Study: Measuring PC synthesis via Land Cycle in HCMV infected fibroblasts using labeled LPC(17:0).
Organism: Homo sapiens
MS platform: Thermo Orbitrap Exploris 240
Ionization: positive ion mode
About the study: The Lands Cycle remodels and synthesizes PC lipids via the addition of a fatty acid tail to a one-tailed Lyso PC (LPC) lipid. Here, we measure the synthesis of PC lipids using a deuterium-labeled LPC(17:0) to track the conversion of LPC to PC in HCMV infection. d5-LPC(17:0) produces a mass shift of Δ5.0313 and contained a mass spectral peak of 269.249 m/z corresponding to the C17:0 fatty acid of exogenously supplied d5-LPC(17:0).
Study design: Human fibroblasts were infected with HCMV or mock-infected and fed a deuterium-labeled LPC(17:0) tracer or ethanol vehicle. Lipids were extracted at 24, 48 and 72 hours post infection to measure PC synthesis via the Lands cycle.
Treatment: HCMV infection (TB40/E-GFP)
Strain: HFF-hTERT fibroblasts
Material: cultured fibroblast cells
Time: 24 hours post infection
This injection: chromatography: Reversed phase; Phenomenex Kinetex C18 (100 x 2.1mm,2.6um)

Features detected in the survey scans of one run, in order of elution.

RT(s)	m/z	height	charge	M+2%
969	741.6791	6.3e4	-	-
969	341.3049	6.2e4	-	-
969	631.4818	6.0e4	-	-
969	641.5457	5.9e4	-	-
969	979.8505	5.9e4	-	-
969	970.8783	5.8e4	-	-
969	919.8500	5.7e4	-	-
969	636.5922	5.7e4	-	-
969	972.8943	5.6e4	-	-
969	945.8662	5.5e4	-	-
969	372.3472	5.3e4	-	-
970	471.2141	2.6e5	-	-
970	499.1833	7.5e4	-	-
970	579.2715	6.1e4	-	-
976	989.9285	6.2e4	-	-
976	461.3090	6.1e4	-	-
979	685.4349	6.0e4	-	-
981	904.8313	7.2e4	-	-
990	904.8314	9.3e4	-	-
990	565.4344	5.2e4	-	-
991	532.2749	7.0e4	-	-
992	713.6478	8.1e4	-	-
996	536.4001	1.4e5	-	-
998	415.2115	7.1e4	-	-
1002	483.2716	4.3e5	-	-
1002	962.9095	6.0e4	-	-
1002	763.7277	5.7e4	-	-
1007	488.3006	1.1e5	-	-
1007	647.2975	5.2e4	-	-
1008	542.4261	2.1e5	-	-
1008	531.2716	1.7e5	-	-
1008	756.6977	6.1e4	-	-
1009	768.7067	6.5e4	-	-
1010	420.3189	5.2e4	-	-
1011	371.3155	6.3e4	-	-
1012	612.1801	1.2e5	-	-
1012	401.1844	5.5e4	-	-
1013	399.3662	9.6e4	-	-
1013	904.8291	6.4e4	-	-
1017	503.3559	1.2e5	-	-
1018	453.2247	2.2e5	-	-
1018	535.3968	3.7e5	-	-
1018	436.2329	6.0e4	-	-
1020	674.5043	1.2e5	-	-
1021	469.2195	2.0e5	-	-
1023	551.3561	7.6e4	-	-
1024	726.3688	7.4e4	-	-
1024	904.8310	7.3e4	-	-
1024	491.2311	6.1e4	-	-
1026	381.2975	8.7e4	-	-
1026	466.1447	7.2e4	-	-
1026	593.4658	5.3e4	-	-
1032	442.2280	3.8e5	-	-
1032	485.1586	5.7e4	-	-
1034	728.6667	8.6e4	-	-
1034	454.2281	7.8e4	-	-
1035	423.2142	6.2e5	-	-
1035	920.8620	5.5e4	-	-
1036	485.2725	2.0e5	-	-
1036	382.1706	1.6e5	-	-
1036	661.4923	6.2e4	-	-
1036	404.2067	3.4e5	-	-
1037	490.2280	2.5e5	-	-
1039	454.3737	1.1e5	-	-
1039	364.1600	5.3e4	-	-
1041	526.4312	5.2e4	-	-
1043	972.8940	5.3e4	-	-
1044	394.1780	5.7e4	-	-
1047	725.3654	1.4e5	-	-
1048	535.1525	6.8e4	-	-
1048	568.2490	5.5e4	-	-
1049	517.2194	8.2e4	-	-
1050	457.1363	1.1e5	-	-
1050	484.1553	2.1e5	-	-
1051	904.8321	8.1e4	-	-
1052	773.3650	6.7e4	-	-
1053	665.3081	1.0e5	-	-
1053	707.3545	7.2e4	-	-
1054	448.2693	1.2e5	-	-
1055	441.1883	6.9e4	-	-
1055	401.1846	5.8e4	-	-
1056	427.1726	3.1e5	-	-
1056	422.2173	2.0e5	-	-
1058	400.1811	5.4e5	-	-
1059	527.3196	1.1e5	-	-
1060	479.3196	2.0e5	-	-
1060	381.1672	6.4e5	-	-
1060	409.1621	1.6e5	-	-
1060	428.1760	9.3e4	-	-
1060	970.8780	5.3e4	-	-
1061	628.5507	4.5e5	-	-
1061	568.3630	4.4e5	-	-
1061	684.6130	2.5e5	-	-
1062	550.3526	2.0e5	-	-
1062	377.1959	1.4e5	-	-
1062	700.6354	1.3e5	-	-
1062	601.5231	1.3e5	1	-
1062	740.6757	1.1e5	-	-
1062	286.3015	8.7e4	-	-
1063	484.2691	6.0e5	-	-
1063	520.3631	4.4e5	-	-
1063	401.1845	6.2e4	-	-
1064	610.4099	1.2e5	-	-
1064	420.3447	8.5e4	-	-
1064	702.3995	8.0e4	-	-
1064	573.4916	6.3e4	-	-
1065	460.3057	1.9e5	-	-
1065	684.3218	8.7e4	-	-
1065	410.3476	8.3e4	-	-
1065	470.3686	6.6e4	-	-
1066	437.2726	2.4e5	-	-
1066	335.2791	7.7e4	-	-
1067	418.2588	5.7e5	-	-
1067	630.4783	1.6e5	-	-
1067	904.8317	9.1e4	-	-
1068	395.2257	3.2e5	-	-
1068	377.2151	2.5e5	-	-
1068	752.3995	5.5e4	-	-
1069	493.2583	7.3e4	-	-
1069	464.2642	1.5e5	-	-
1070	569.3664	1.7e5	-	-
1070	767.4118	7.3e4	-	-
1071	478.3162	6.2e5	-	-
1071	683.3184	1.9e5	-	-
1071	629.5541	1.8e5	-	-
1071	503.4135	6.9e4	-	-
1071	658.4098	6.0e4	-	-
1072	783.7257	1.2e5	-	-
1073	228.2321	5.7e4	-	-
1075	506.3474	8.6e4	-	-
1077	526.2022	1.2e5	-	-
1078	532.3631	8.0e4	-	-
1078	611.4133	6.0e4	-	-
1078	658.5886	5.9e4	-	-
1078	282.2790	5.5e4	-	-
1079	472.2174	9.0e4	-	-
1079	718.5303	8.2e4	-	-
1079	443.2312	6.7e4	-	-
1080	412.1885	7.1e4	-	-
1083	512.2642	6.3e4	-	-
1083	762.4567	5.6e4	-	-
1085	393.2912	7.9e4	-	-
1085	341.1746	5.7e4	-	-
1087	478.3890	5.5e5	-	-
1087	548.3581	8.1e4	-	-
1087	988.9236	6.7e4	-	-
1088	562.4100	2.4e5	-	-
1088	488.3369	9.6e4	-	-
1089	359.2046	2.6e5	-	-
1089	526.3162	2.4e5	-	-
1089	572.4882	1.6e5	-	-
1089	498.3999	1.5e5	-	-
1089	440.3581	1.3e5	-	-
1089	451.3610	8.7e4	-	-
1089	641.5456	6.4e4	-	-
1089	488.0659	5.6e4	-	-
1090	554.3474	7.7e4	1	-
1092	904.8317	7.4e4	-	-
1092	514.3949	9.0e4	-	-
1092	312.3260	7.1e4	-	-
1092	966.8472	5.9e4	-	-
1098	502.3526	3.5e5	-	-
1098	657.5854	1.9e5	-	-
1098	574.3161	6.8e4	-	-
1099	398.3628	3.0e5	-	-
1099	302.3052	6.7e4	-	-
1099	989.9280	5.2e4	-	-
1101	838.7844	5.4e4	-	-
1104	431.2428	7.5e4	-	-
1105	660.3528	8.5e4	-	-
1109	988.9234	6.1e4	-	-
1111	464.3733	1.3e5	-	-
1111	484.2751	9.2e4	-	-
1114	467.2620	1.0e5	-	-
1114	423.2206	5.4e4	-	-
1115	357.3183	8.9e4	-	-
1115	576.4173	5.8e4	-	-
1115	521.3665	1.6e5	-	-
1118	751.5610	6.8e4	-	-
1118	543.4295	6.7e4	-	-
1119	878.8165	7.5e4	-	-
1123	442.2951	9.1e4	-	-
1124	420.2462	6.5e4	-	-
1131	225.1961	8.4e4	-	-
1132	675.5077	5.6e4	-	-
1133	479.3923	1.9e5	-	-
1134	506.3111	5.8e4	-	-
1134	630.5573	5.2e4	-	-
1136	529.4139	5.8e4	-	-
1137	520.4359	1.1e5	-	-
1137	904.8313	6.9e4	-	-
1138	494.4113	1.3e5	-	-
1138	563.4142	1.0e5	-	-
1141	485.3877	5.2e4	-	-
1142	466.2587	3.1e5	-	-
1143	904.8304	5.6e4	-	-
1147	678.3631	6.8e4	-	-
1148	906.2579	5.3e4	-	-
1152	405.2101	7.5e4	-	-
1160	878.8163	6.7e4	-	-
1162	258.2701	8.9e4	-	-
1164	532.4478	6.4e4	-	-
1166	349.2948	6.1e4	-	-
1167	904.8321	6.5e4	-	-
1171	668.5819	5.2e4	-	-
1171	358.3679	1.1e5	-	-
1173	878.8157	6.5e4	-	-
1180	935.8815	5.5e4	-	-
1183	878.8165	5.4e4	-	-
1184	417.1439	8.3e4	-	-
1185	363.1566	1.6e5	-	-
1186	419.2428	1.8e5	-	-
1189	904.8318	7.1e4	-	-
1197	878.8161	5.8e4	-	-
1205	251.1641	1.5e5	-	-
1209	274.2740	1.6e5	-	-
1211	548.3945	5.5e4	-	-
1213	904.8322	7.5e4	-	-
1222	258.2701	8.3e4	-	-
1231	419.3155	1.7e5	-	-
1233	467.1651	9.7e4	-	-
1234	704.5150	9.5e4	-	-
1235	450.3577	2.8e5	-	-
1235	424.2175	1.8e5	-	-
1235	401.1845	6.5e4	-	-
1236	341.1746	5.4e4	-	-
1240	379.0137	5.5e4	-	-
1243	878.8163	6.4e4	-	-
1244	353.2661	7.2e4	-	-
1247	380.3522	9.8e4	-	-
1250	573.4400	7.4e4	-	-
1250	474.0711	1.6e5	-	-
1253	648.5251	9.0e4	-	-
1253	906.8470	5.4e4	-	-
1264	490.3162	6.5e4	-	-
1272	619.4904	3.7e5	-	-
1273	558.4210	1.3e5	-	-
1273	646.4733	8.8e4	-	-
1273	587.4557	7.9e4	-	-
1273	904.8320	7.8e4	1	-
1273	946.8787	7.2e4	1	-
1275	626.2328	5.2e4	-	-
1279	507.3655	9.2e4	-	-
1282	935.8815	5.3e4	-	-
1287	426.3425	5.2e4	-	-
1294	484.2753	6.9e4	-	-
1295	516.3318	1.0e5	-	-
1295	878.8164	6.3e4	-	-
1295	470.2229	5.7e4	-	-
1304	258.2701	5.7e4	-	-
1305	513.8425	1.1e5	-	-
1306	690.4994	6.3e4	-	-
1307	585.4836	6.5e4	-	-
1308	446.2901	7.9e4	-	-
1308	762.5568	5.3e4	-	-
1309	435.3217	8.5e4	-	-
1309	476.3066	6.1e4	-	-
1310	760.5846	4.7e5	1	-
1310	788.6161	2.7e5	-	-
1310	786.6000	2.5e5	1	-
1310	565.3533	1.3e5	2	-
1310	520.3329	1.2e5	-	-
1310	920.5564	9.5e4	1	-
1310	613.5147	7.1e4	-	-
1310	876.5303	6.3e4	-	-
1310	445.2697	5.3e4	-	-
1310	564.3590	1.8e5	1	-
1310	608.3852	1.3e5	-	-
1310	295.9564	1.1e5	-	-
1310	635.4647	1.1e5	1	-
1310	310.0085	8.2e4	-	-
1310	1008.6088	6.6e4	-	-
1310	964.5832	6.1e4	1	-
1310	639.3977	6.0e4	2	-
1310	617.3844	5.5e4	2	-
1311	445.2334	2.1e5	1	-
1311	587.3664	8.6e4	2	-
1311	652.4112	8.4e4	-	-
1312	607.4336	1.8e5	1	-
1312	397.1413	1.2e5	1	-
1312	415.1517	1.0e5	-	-
1312	425.1362	6.4e4	-	-
1312	663.4960	6.3e4	1	-
1312	609.3796	6.0e4	2	-
1312	696.4375	5.7e4	-	-
1313	579.4021	1.9e5	-	-
1313	551.3710	1.1e5	-	-
1313	505.1988	8.6e4	1	-
1313	457.1987	6.7e4	-	-
1314	420.8850	5.9e4	-	-
1314	631.3926	5.7e4	2	-
1314	487.1882	5.4e4	-	-
1314	306.2766	1.4e5	-	-
1314	497.3818	9.6e4	-	-
1314	447.9040	5.5e4	-	-
1315	439.1882	8.7e4	-	-
1316	278.2453	2.1e5	1	-
1316	580.4056	6.7e4	-	-
1317	226.9515	3.0e5	-	-
1317	634.8762	1.3e5	1	-
1317	838.8376	1.1e5	-	-
1317	692.8345	7.6e4	-	-
1317	760.8218	5.9e4	-	-
1317	556.8598	5.5e4	-	-
1317	540.8896	5.3e4	-	-
1318	430.9139	3.1e5	1	-
1318	498.9014	2.0e5	-	-
1318	379.1307	2.0e5	1	-
1318	702.8634	1.9e5	1	-
1318	566.8888	1.9e5	-	-
1318	770.8505	1.5e5	-	-
1318	608.8770	5.3e4	-	-
1319	362.9263	9.0e4	-	-
1319	429.2403	1.3e5	-	-
1328	790.5591	7.5e4	1	-
1347	397.3315	1.4e5	-	-
1347	760.5853	1.2e5	-	-
1347	425.3627	1.1e5	-	-
1347	369.3000	7.1e4	-	-
1347	663.4541	7.0e4	-	-
1377	209.1172	9.9e4	-	-
1384	513.8428	7.2e4	-	-
1393	513.8428	1.5e5	-	-
1419	350.8924	6.7e4	-	-
1427	209.1172	7.1e4	-	-
1431	214.9176	7.6e4	-	-
1435	282.9049	6.2e4	-	-
1490	209.1172	7.6e4	-	-
1588	274.2739	1.4e5	-	-
1589	484.2691	3.0e5	-	-
1590	625.2358	5.7e4	-	-
1591	235.1692	1.6e5	1	-
1592	485.2725	9.6e4	1	-
1592	725.3651	6.0e4	-	-
1592	209.1172	2.8e5	-	-
1592	464.2641	7.1e4	-	-
1592	660.3526	6.6e4	1	-
1592	558.4209	6.3e4	-	-
1593	453.2247	8.3e4	1	-
1593	565.3531	5.8e4	2	-
1594	358.2012	6.5e5	1	-
1594	720.4100	8.2e4	1	-
1594	646.4731	6.0e4	-	-
1594	295.1902	5.8e4	-	-
1594	309.2059	5.7e4	-	-
1595	251.1641	8.7e4	-	-
1595	302.3052	6.9e4	-	-
1595	514.3948	5.8e4	-	-
1595	602.4470	5.7e4	-	-
1595	661.4922	5.2e4	-	-
1596	423.2142	2.5e5	1	-
1596	718.5304	7.0e4	-	-
1596	892.5401	6.1e4	1	-
1596	804.4882	6.0e4	-	-
1596	493.2583	5.7e4	-	-
1597	478.3162	3.3e5	-	-
1597	418.2587	3.1e5	1	-
1597	221.1172	9.7e4	-	-
1597	467.2620	8.6e4	-	-
1597	371.1626	7.2e4	-	-
1597	562.4098	6.7e4	1	-
1597	848.5141	5.6e4	1	-
1597	716.4359	5.3e4	1	-
1597	483.2715	2.1e5	1	-
1597	471.2140	1.3e5	1	-
1597	660.4889	1.3e5	-	-
1597	531.2715	1.0e5	1	-
1597	704.5147	8.0e4	-	-
1597	550.3525	7.5e4	-	-
1597	617.3845	5.8e4	-	-
1598	572.4365	1.6e5	-	-
1598	277.1797	9.8e4	-	-
1598	299.0616	7.2e4	-	-
1598	223.0636	6.4e4	-	-
1598	760.4619	5.5e4	1	-
1599	466.2587	2.2e5	-	-
1599	528.4104	1.7e5	-	-
1599	630.4782	1.5e5	1	-
1599	674.5041	1.4e5	1	-
1599	616.4626	1.4e5	1	-
1599	399.2506	1.2e5	1	-
1599	437.2726	1.0e5	-	-
1599	479.3196	8.8e4	-	-
1599	258.2700	6.4e4	-	-
1599	610.4099	5.8e4	-	-
1600	526.3161	1.8e5	1	-
1600	403.2326	1.0e5	-	-
1600	330.3365	5.4e4	-	-
1600	595.3713	5.3e4	-	-
1600	703.4027	5.2e4	-	-
1601	642.3420	1.2e5	1	-
1601	707.3546	7.4e4	-	-
1601	396.3319	6.0e4	-	-
1601	767.4118	5.7e4	-	-
1602	586.4522	1.8e5	1	-
1602	484.3842	1.1e5	-	-
1602	574.3159	9.4e4	-	-
1602	454.3738	9.1e4	-	-
1602	542.4261	1.7e5	-	-
1602	440.3581	9.7e4	1	-
